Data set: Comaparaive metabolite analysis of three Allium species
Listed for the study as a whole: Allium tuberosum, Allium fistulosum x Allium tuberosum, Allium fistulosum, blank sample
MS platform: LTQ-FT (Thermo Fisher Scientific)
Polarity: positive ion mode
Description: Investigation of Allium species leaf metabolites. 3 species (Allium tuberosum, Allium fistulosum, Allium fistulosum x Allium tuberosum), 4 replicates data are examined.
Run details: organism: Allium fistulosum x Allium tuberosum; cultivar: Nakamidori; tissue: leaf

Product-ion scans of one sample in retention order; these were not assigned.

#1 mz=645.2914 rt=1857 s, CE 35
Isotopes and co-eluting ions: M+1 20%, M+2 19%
	448.2615 48
	460.2256 77
	480.2144 101
	492.1772 563
	613.1686 1000
	627.3688 49

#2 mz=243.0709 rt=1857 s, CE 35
	187.0670 42
	202.0877 139
	211.9551 53
	225.0674 1000

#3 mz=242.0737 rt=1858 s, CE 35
	149.1500 154
	152.9901 164
	167.1551 106
	168.1618 430
	170.0536 102
	171.1179 203
	184.1770 123
	201.1218 383
	204.1293 259
	206.0439 538
	218.7504 412
	224.2695 1000
	225.1210 285
	227.0194 179

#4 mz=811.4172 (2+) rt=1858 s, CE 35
	666.1100 140
	679.8669 256
	680.5208 321
	722.6386 115
	736.5816 1000
	737.4072 156
	788.0979 184
	788.9707 60
	793.2225 86
	801.7598 73
	1065.5193 66
	1164.5698 177
	1165.5442 97
	1221.5952 65

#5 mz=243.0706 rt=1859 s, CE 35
	199.9673 55
	202.0278 231
	207.1547 49
	215.1357 65
	225.0598 1000
	228.2841 52
	235.1374 79

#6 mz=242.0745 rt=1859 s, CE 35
	182.0159 180
	183.2276 264
	196.1444 356
	198.0527 214
	201.0544 646
	204.0551 506
	206.1479 191
	219.2288 344
	223.2181 263
	224.2081 1000
	224.8958 219
	227.0352 264
	229.7492 247
	233.2671 315

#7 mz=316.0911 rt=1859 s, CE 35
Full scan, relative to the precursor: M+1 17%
	243.8812 148
	255.0444 96
	261.0265 223
	270.0554 116
	273.1799 161
	274.9123 270
	279.1469 147
	280.0565 150
	284.2745 132
	288.1685 150
	293.0883 118
	295.2642 194
	298.1599 1000
	299.1706 99

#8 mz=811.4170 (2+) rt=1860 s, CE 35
	665.7505 74
	666.6777 74
	680.0959 508
	681.0528 80
	722.3414 85
	722.9873 76
	736.6083 1000
	737.5037 185
	787.8068 101
	788.5795 139
	1065.4443 81
	1164.5420 176
	1165.5361 118
	1221.6404 75

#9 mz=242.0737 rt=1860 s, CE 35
	157.2061 137
	168.0905 327
	171.0699 396
	184.2043 272
	196.1936 167
	198.2440 202
	200.9809 988
	203.9565 415
	211.1319 301
	218.9231 167
	223.0969 281
	224.1358 1000
	225.2368 195
	233.0125 269

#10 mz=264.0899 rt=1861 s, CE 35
	218.0680 44
	235.8845 45
	245.9488 79
	249.0226 1000

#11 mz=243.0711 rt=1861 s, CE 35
	171.1299 40
	197.1209 83
	199.1405 90
	200.8518 85
	201.8801 111
	214.8535 162
	225.1770 1000
	227.2484 43

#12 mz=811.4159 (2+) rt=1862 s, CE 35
	665.7984 89
	666.5109 80
	680.0922 458
	680.9963 96
	722.3104 66
	723.0572 95
	736.5746 1000
	737.4616 193
	787.9397 122
	788.6120 104
	1065.5452 83
	1164.5511 142
	1165.5444 96
	1221.6274 68

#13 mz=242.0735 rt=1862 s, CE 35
	175.8955 200
	182.1529 155
	197.1108 264
	198.2220 242
	199.1991 171
	201.0290 434
	204.0831 254
	205.8976 286
	214.1344 188
	219.0815 176
	221.1677 765
	224.1454 1000
	225.1742 242
	234.2494 317

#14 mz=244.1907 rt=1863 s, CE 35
	226.1651 1000

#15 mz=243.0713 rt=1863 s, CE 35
	102.1111 44
	183.0805 55
	197.0829 71
	202.0462 244
	225.2323 1000
	227.0907 67
	228.0406 62
	234.0826 68
	235.0641 120

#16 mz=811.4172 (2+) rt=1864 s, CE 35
	666.0665 125
	680.0781 465
	681.0090 106
	722.5784 126
	736.5841 1000
	737.5466 118
	788.1297 180
	793.2081 78
	794.0936 50
	801.6685 60
	1065.4309 60
	1164.5662 128
	1165.5454 95
	1221.5867 58

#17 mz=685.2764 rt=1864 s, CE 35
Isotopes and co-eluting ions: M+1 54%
	325.1508 50
	342.1326 300
	368.1395 44
	518.0690 1000

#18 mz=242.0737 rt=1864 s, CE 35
	121.0117 256
	171.0167 203
	176.1705 134
	185.1263 130
	198.0688 115
	198.9505 147
	200.8715 713
	204.0113 386
	206.2083 319
	210.2279 243
	213.1206 107
	214.0853 150
	224.1415 1000
	234.1830 358

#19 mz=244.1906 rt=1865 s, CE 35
	226.1790 1000

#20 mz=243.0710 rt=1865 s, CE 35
	179.1433 80
	193.0025 48
	197.1287 110
	199.1781 52
	201.0221 52
	202.0492 357
	207.0172 44
	225.0792 1000
	231.7810 47
	235.2293 172

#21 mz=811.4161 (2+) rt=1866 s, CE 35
	666.0138 138
	680.0953 425
	680.9935 87
	722.6468 130
	736.5989 1000
	737.4981 198
	788.1462 182
	793.2629 64
	794.1541 66
	801.7553 55
	1065.5253 62
	1164.5032 146
	1165.5991 91
	1221.5369 74

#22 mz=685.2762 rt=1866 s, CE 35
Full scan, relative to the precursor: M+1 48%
	325.2464 44
	342.1415 272
	368.2040 52
	518.1118 1000

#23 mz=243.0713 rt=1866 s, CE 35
	185.9042 44
	193.0860 47
	197.0739 101
	201.1139 80
	201.9622 296
	213.1970 58
	225.0602 1000

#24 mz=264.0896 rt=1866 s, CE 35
	236.0041 52
	246.1380 40
	249.0755 1000
	251.0972 44

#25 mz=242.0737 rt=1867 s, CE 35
	149.1921 183
	153.9765 130
	167.9145 113
	185.1697 568
	197.0383 246
	198.1654 188
	199.1492 857
	200.1765 158
	200.9158 975
	204.1285 288
	206.0073 638
	214.2490 609
	219.1227 147
	224.2633 1000

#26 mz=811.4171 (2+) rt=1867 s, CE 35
	666.1730 152
	679.8005 243
	680.5207 272
	722.7121 116
	728.0258 65
	736.5994 1000
	737.5339 219
	788.0740 159
	793.1084 67
	801.8114 70
	1065.5239 68
	1164.5391 149
	1165.5354 126
	1221.6824 64

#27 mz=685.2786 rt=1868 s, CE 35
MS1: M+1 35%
	325.2496 47
	342.1856 288
	368.2191 44
	518.0396 1000

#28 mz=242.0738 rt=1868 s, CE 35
	157.9742 205
	168.1040 257
	181.1337 313
	187.2256 165
	196.0791 148
	200.1059 209
	201.1193 1000
	204.0403 267
	206.1225 156
	212.9145 181
	214.1542 515
	220.9803 825
	224.0928 604
	232.7753 264

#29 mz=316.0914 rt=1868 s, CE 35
	240.8323 264
	242.1759 375
	246.1138 232
	255.2206 343
	258.0003 390
	259.0787 183
	260.9747 574
	273.1251 509
	274.1558 215
	274.8786 222
	289.8889 270
	298.2842 1000
	301.1518 255
	309.1967 207

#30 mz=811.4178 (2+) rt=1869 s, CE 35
	666.0699 115
	680.0594 492
	681.1019 109
	722.5945 133
	727.6596 62
	736.5855 1000
	737.5018 206
	788.1253 181
	793.6187 61
	801.5827 58
	1065.5179 65
	1164.4861 129
	1165.5691 106
	1221.5327 66

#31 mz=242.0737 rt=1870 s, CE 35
	157.1768 141
	158.1439 105
	169.1065 103
	175.9911 115
	197.1922 112
	198.0662 181
	200.8510 584
	204.1373 368
	206.1276 410
	210.0114 167
	223.0841 118
	224.1317 1000
	225.1355 231
	228.0249 473

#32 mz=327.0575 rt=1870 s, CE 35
	105.0083 58
	121.0250 52
	147.0627 199
	162.9880 1000
	178.9180 184
	237.0227 890
	250.8504 99
	269.1943 49
	281.1255 127
	284.1578 49
	286.1507 43
	309.0956 125

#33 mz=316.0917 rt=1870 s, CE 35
	151.1988 210
	227.2458 126
	242.1695 153
	261.0627 522
	262.2447 167
	270.2919 157
	272.1304 133
	273.1047 379
	275.0266 317
	288.2545 332
	293.2864 148
	298.3060 1000
	300.1317 253
	303.3694 210

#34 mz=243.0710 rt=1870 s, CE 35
	202.0732 414
	219.8389 78
	225.1184 1000
	235.2931 172

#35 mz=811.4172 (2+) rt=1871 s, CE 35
	666.0465 113
	679.7845 282
	680.6195 323
	722.6394 118
	736.5841 1000
	737.5148 214
	788.0590 167
	789.0264 57
	793.2299 71
	802.1318 55
	1065.4430 61
	1164.5148 159
	1165.5225 104
	1221.5652 71

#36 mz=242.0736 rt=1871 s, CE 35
	165.0189 227
	185.1700 278
	196.1280 219
	197.1300 461
	198.8261 586
	201.0174 775
	204.0495 399
	206.1250 694
	211.1930 211
	214.0327 710
	221.2829 525
	224.2746 1000
	225.2768 322
	232.7637 517

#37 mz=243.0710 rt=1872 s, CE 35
	197.0854 50
	202.0037 470
	225.1350 1000
	231.7648 42
	234.8798 178

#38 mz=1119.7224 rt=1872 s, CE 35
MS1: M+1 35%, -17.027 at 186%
	620.9009 202
	775.4786 371
	781.4481 164
	822.4972 235
	924.9653 186
	1008.6429 323
	1012.3640 452
	1029.4648 1000
	1041.2899 845
	1081.4377 615
	1087.3248 401
	1090.1978 865
	1101.0532 328
	1104.8708 585

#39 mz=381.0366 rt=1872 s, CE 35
	312.0600 443
	312.9630 1000
	340.1272 60

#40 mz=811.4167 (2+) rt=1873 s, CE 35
	666.4802 61
	680.0579 463
	680.9841 100
	723.0284 74
	736.5712 1000
	737.4979 229
	788.1269 194
	789.0380 67
	793.3709 86
	801.7509 77
	1065.4341 80
	1164.5656 181
	1165.5530 104
	1221.5922 72

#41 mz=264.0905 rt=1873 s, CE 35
	189.9922 71
	218.0805 45
	235.9049 41
	246.2204 44
	249.0502 1000

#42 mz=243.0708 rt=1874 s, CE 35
	157.1481 79
	201.9257 404
	225.1091 1000
	226.1311 80
	234.7964 50

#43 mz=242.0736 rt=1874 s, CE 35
	93.9430 185
	132.1712 127
	163.1724 174
	176.1417 157
	195.2474 130
	196.1428 372
	199.2131 299
	200.0343 179
	201.0443 1000
	203.9707 408
	206.1380 285
	213.0652 277
	214.0784 342
	224.2220 751

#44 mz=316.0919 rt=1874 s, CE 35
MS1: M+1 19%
	261.0057 170
	270.7078 144
	272.0755 144
	274.8353 571
	279.2462 183
	280.2271 261
	283.2355 127
	288.1510 314
	288.9885 164
	293.8956 196
	297.2999 950
	298.2800 1000
	306.7659 157
	308.8424 171

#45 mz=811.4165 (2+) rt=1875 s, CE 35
	666.0795 133
	679.8141 255
	680.5386 333
	722.6329 113
	736.6166 1000
	737.5533 150
	788.0804 174
	789.0200 43
	793.5899 48
	802.0354 53
	1065.5015 80
	1164.4932 135
	1165.5244 114
	1221.5665 60

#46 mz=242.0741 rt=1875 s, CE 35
	156.9482 199
	170.0525 201
	177.0632 270
	183.9346 353
	195.9725 236
	201.0131 959
	204.0722 699
	212.1468 448
	214.0332 300
	224.1463 1000
	225.1437 385
	229.7655 622
	233.1702 283
	235.0321 403

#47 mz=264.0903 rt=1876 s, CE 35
	189.8791 47
	218.0160 47
	248.9702 1000

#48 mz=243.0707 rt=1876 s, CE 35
	199.0444 53
	201.0389 42
	202.0487 327
	225.1815 1000
	235.0358 165
	235.7322 56

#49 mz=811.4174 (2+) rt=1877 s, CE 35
	666.0142 220
	679.8333 395
	680.5743 378
	722.6815 207
	736.3071 1000
	737.0682 880
	788.1343 337
	793.1597 91
	802.1147 105
	994.5145 73
	1065.5679 128
	1164.5559 237
	1165.5200 157
	1221.6516 107

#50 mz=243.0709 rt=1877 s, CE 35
	131.1632 52
	199.0555 59
	201.8934 335
	214.2301 53
	215.1344 55
	225.0983 1000
	229.2233 49

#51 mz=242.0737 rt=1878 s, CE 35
	139.9653 167
	169.9993 187
	195.9960 287
	201.0397 930
	204.0049 818
	206.1328 206
	221.2686 242
	223.0095 168
	224.1722 1000
	225.0931 411
	226.8097 350
	229.9775 251
	233.2514 168
	234.1592 155

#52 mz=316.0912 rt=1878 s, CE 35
	261.0299 249
	270.1092 235
	273.2845 181
	274.9645 272
	279.1639 123
	280.3318 330
	287.3227 176
	288.1634 369
	289.8835 82
	293.9246 199
	297.2235 915
	298.2019 1000
	300.3025 114
	307.9241 185

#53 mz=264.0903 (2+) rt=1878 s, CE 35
	189.9695 72
	218.0008 63
	249.0856 1000
	250.9828 43
	267.0297 116

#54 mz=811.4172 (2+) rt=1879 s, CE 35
	666.0947 116
	679.8434 236
	680.4854 304
	722.3774 63
	723.1035 72
	736.5500 1000
	737.5969 176
	787.8461 108
	788.5605 114
	793.1812 77
	801.8284 57
	1065.4161 59
	1164.5667 132
	1165.6016 105

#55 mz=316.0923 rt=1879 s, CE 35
	130.0612 80
	190.7877 77
	251.1224 168
	255.2077 93
	260.8456 187
	270.0989 169
	273.1600 114
	275.2372 205
	280.0553 89
	287.2228 253
	288.0939 450
	297.2969 677
	298.0896 1000
	298.9301 94

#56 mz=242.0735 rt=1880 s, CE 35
	168.0131 121
	178.1423 227
	182.8558 151
	196.1614 154
	199.0208 202
	200.8913 695
	204.0393 163
	212.2272 128
	213.9943 359
	219.1916 147
	220.2815 86
	224.0875 1000
	225.1174 235
	232.9786 155

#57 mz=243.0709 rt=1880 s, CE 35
	168.9628 63
	187.1665 49
	196.9376 77
	198.1206 55
	198.9346 106
	202.0449 260
	206.9693 181
	213.2079 49
	215.0131 148
	225.0859 1000
	234.9348 163

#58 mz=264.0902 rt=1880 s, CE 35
	189.7737 46
	217.8757 41
	248.9692 1000

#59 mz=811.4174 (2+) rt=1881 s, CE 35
	666.1307 204
	679.8052 455
	680.5209 505
	722.4274 164
	723.1058 151
	727.6747 109
	736.3082 909
	737.0215 1000
	788.1693 273
	793.0948 97
	1065.4717 107
	1164.5500 266
	1165.5547 157
	1221.6188 104

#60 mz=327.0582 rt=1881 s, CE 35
	120.9956 44
	146.9992 157
	163.0586 858
	178.8663 149
	235.9775 149
	236.8162 1000
	251.0082 48
	281.0843 50

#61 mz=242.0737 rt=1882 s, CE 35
	143.9500 157
	168.0215 142
	176.0553 179
	177.9557 181
	196.1132 386
	199.2191 239
	200.9348 455
	204.1283 621
	206.1482 380
	218.8680 180
	221.1191 581
	224.1727 1000
	229.9095 185
	232.7786 280

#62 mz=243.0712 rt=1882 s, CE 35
	187.1858 41
	199.0721 71
	201.9951 631
	213.0689 47
	225.1730 1000
	228.7350 43
	233.7565 96
	234.7521 105

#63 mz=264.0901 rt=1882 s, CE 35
	190.0392 47
	217.9447 49
	248.9939 1000

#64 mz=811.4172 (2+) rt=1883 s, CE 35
	666.0031 82
	680.0605 417
	681.0226 94
	722.6456 108
	736.6052 1000
	737.5286 133
	787.8425 105
	788.5663 105
	793.1428 73
	801.6852 68
	1065.4729 55
	1164.4821 160
	1165.5266 91
	1221.5769 60

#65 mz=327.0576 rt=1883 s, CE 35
	105.1006 42
	121.0934 54
	147.0633 190
	162.9543 1000
	178.9539 152

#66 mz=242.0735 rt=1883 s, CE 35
	148.0516 270
	167.2159 161
	176.0957 480
	182.2252 166
	196.1342 147
	197.2229 400
	200.0126 360
	201.1498 946
	204.0429 1000
	206.2301 221
	214.1753 921
	217.7670 172
	223.0135 315
	224.0900 804

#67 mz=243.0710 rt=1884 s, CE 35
	102.0791 53
	129.9533 45
	137.1741 84
	147.0758 45
	157.1232 104
	169.1799 46
	173.0889 61
	183.2037 45
	202.1072 333
	213.1363 66
	215.1480 83
	225.0601 1000
	235.1335 312
	235.7513 68

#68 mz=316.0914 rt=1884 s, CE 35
	106.8962 83
	215.9785 100
	239.0011 105
	252.2945 103
	261.0540 208
	270.1147 337
	271.1657 156
	273.1518 323
	274.9956 91
	288.2131 329
	292.7017 91
	295.1353 91
	297.2957 328
	298.3134 1000

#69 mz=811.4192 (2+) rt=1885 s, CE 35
	665.7702 95
	666.5048 87
	679.7635 290
	680.3780 221
	681.0082 86
	722.7562 123
	736.5760 1000
	737.5534 212
	788.0992 193
	793.2338 78
	1065.4802 75
	1164.4924 175
	1165.5125 97
	1221.5823 68

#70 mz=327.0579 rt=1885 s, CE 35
	121.0186 48
	147.1053 210
	162.9293 936
	179.0046 149
	236.2488 291
	236.9398 1000

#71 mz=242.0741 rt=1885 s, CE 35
	108.1458 98
	182.1648 94
	184.1873 102
	197.8761 283
	198.8589 213
	200.1184 219
	200.9427 306
	203.9448 377
	214.1009 205
	221.2058 207
	223.0352 92
	224.1414 1000
	225.2380 128
	227.9121 130

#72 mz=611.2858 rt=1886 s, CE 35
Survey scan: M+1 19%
	195.0717 129
	196.0859 58
	366.2108 89
	369.2438 86
	397.2769 462
	398.2380 1000
	399.2968 156
	436.1232 73
	437.1462 139
	448.1726 431
	449.1965 963
	450.2010 155
	578.2198 336
	579.2717 94

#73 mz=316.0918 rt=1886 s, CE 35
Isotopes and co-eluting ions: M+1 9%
	238.0747 129
	241.8188 163
	249.2713 147
	261.0234 436
	272.8075 185
	275.2607 166
	278.9328 145
	287.2652 111
	288.2871 124
	297.3053 508
	298.1816 1000
	300.1087 125
	301.0669 114
	308.3585 131

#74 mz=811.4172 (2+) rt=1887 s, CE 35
	666.1123 133
	679.8646 240
	680.4984 290
	722.6732 118
	736.6247 1000
	737.4860 203
	788.0981 169
	793.1705 70
	793.9724 61
	801.7139 59
	1065.4869 74
	1164.5088 153
	1165.5348 92
	1222.5420 63

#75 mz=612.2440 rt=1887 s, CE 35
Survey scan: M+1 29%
	177.1053 356
	181.1472 79
	269.1007 208
	344.2137 1000
	367.2157 48
	397.2104 96
	398.2768 224
	399.2260 315
	438.1974 41
	448.2202 50
	449.2346 234
	450.2144 350
	451.2968 45
	579.2586 132

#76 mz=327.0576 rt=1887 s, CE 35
	120.9859 43
	147.0525 200
	162.9280 852
	179.1034 138
	236.1804 157
	236.8552 1000

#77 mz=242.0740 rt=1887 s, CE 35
	122.0232 130
	149.9625 92
	180.1239 129
	195.9907 131
	198.1733 133
	201.0403 366
	203.9695 230
	208.1693 139
	213.8424 276
	220.1814 133
	221.0882 210
	224.0300 1000
	233.8996 174
	235.1201 120

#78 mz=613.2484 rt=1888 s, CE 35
	177.0809 345
	181.1343 83
	269.0555 163
	344.0877 1000
	345.1191 134
	451.2241 43

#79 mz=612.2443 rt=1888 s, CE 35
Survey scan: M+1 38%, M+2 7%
	177.1021 370
	181.2338 79
	269.0631 182
	344.1409 1000
	397.2637 75
	398.2899 137
	399.3028 203
	449.2555 117
	450.2966 192
	579.2696 68

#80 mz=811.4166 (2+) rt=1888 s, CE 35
	666.1039 111
	680.0953 545
	681.0035 113
	722.3465 80
	722.9554 98
	736.5726 1000
	737.5477 201
	787.8964 123
	788.5667 128
	793.7934 75
	1065.5045 69
	1164.5591 154
	1165.5248 116
	1221.5060 78

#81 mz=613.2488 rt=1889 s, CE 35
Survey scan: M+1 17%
	177.0794 344
	181.1918 69
	269.0547 177
	344.1096 1000
	345.1368 133

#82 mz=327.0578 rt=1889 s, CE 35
	105.0286 42
	121.0255 55
	147.0152 191
	163.0088 839
	179.0246 120
	194.8831 44
	236.7423 1000
	250.9618 99
	270.2057 55
	281.0159 82
	284.0790 73
	309.2243 111

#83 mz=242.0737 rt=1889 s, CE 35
	182.1258 233
	183.1917 152
	184.1843 184
	195.8815 214
	197.1467 165
	201.0093 329
	204.1020 199
	206.1794 186
	212.2054 163
	214.1699 265
	220.9888 389
	223.1530 278
	224.1115 1000
	225.0837 177

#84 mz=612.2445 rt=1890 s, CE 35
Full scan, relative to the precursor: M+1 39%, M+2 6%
	177.1708 396
	181.1840 98
	269.1492 203
	344.1338 1000
	397.3510 52
	398.2548 70
	399.2928 113
	449.2761 78
	450.2838 134
	579.1428 53

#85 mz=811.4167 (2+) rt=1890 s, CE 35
	665.7763 65
	666.5610 81
	680.0884 432
	681.0316 97
	722.6398 117
	736.6071 1000
	737.4808 196
	787.8458 123
	788.4739 74
	793.1711 78
	801.8067 61
	1065.4685 80
	1164.5209 155
	1165.5176 101

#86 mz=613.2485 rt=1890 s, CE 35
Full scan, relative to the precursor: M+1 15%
	177.0551 393
	181.0885 94
	269.0378 163
	344.1318 1000
	345.1381 136

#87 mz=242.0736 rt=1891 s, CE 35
	85.0535 197
	165.8103 227
	168.0143 292
	170.0805 281
	185.0743 163
	196.0437 352
	198.1195 142
	199.1712 141
	201.0842 704
	203.9880 828
	205.8318 207
	214.1126 320
	224.0815 1000
	230.2206 184

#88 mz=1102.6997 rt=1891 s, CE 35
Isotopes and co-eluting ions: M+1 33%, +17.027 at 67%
	485.3313 209
	486.2617 199
	487.2285 81
	607.4437 125
	608.3100 101
	647.3302 201
	648.4374 284
	665.3660 1000
	666.2798 957
	892.3340 89
	893.3995 92
	1043.5269 64
	1044.5864 294
	1084.4653 630

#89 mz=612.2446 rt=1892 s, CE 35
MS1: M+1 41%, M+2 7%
	177.0764 304
	181.1665 88
	269.1226 177
	344.2127 1000
	398.2686 68
	399.2827 92
	449.2303 65
	450.2834 101

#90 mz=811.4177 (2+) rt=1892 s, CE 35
	666.0539 113
	680.0984 396
	681.0731 83
	722.5687 115
	727.9855 57
	736.5602 1000
	737.4698 195
	788.0709 183
	793.2383 73
	801.8343 57
	1065.4258 68
	1164.5216 167
	1165.5371 101
	1221.5579 62

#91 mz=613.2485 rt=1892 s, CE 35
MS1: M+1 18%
	177.0622 372
	178.1336 41
	181.2050 78
	269.0347 184
	344.1218 1000
	345.1668 108
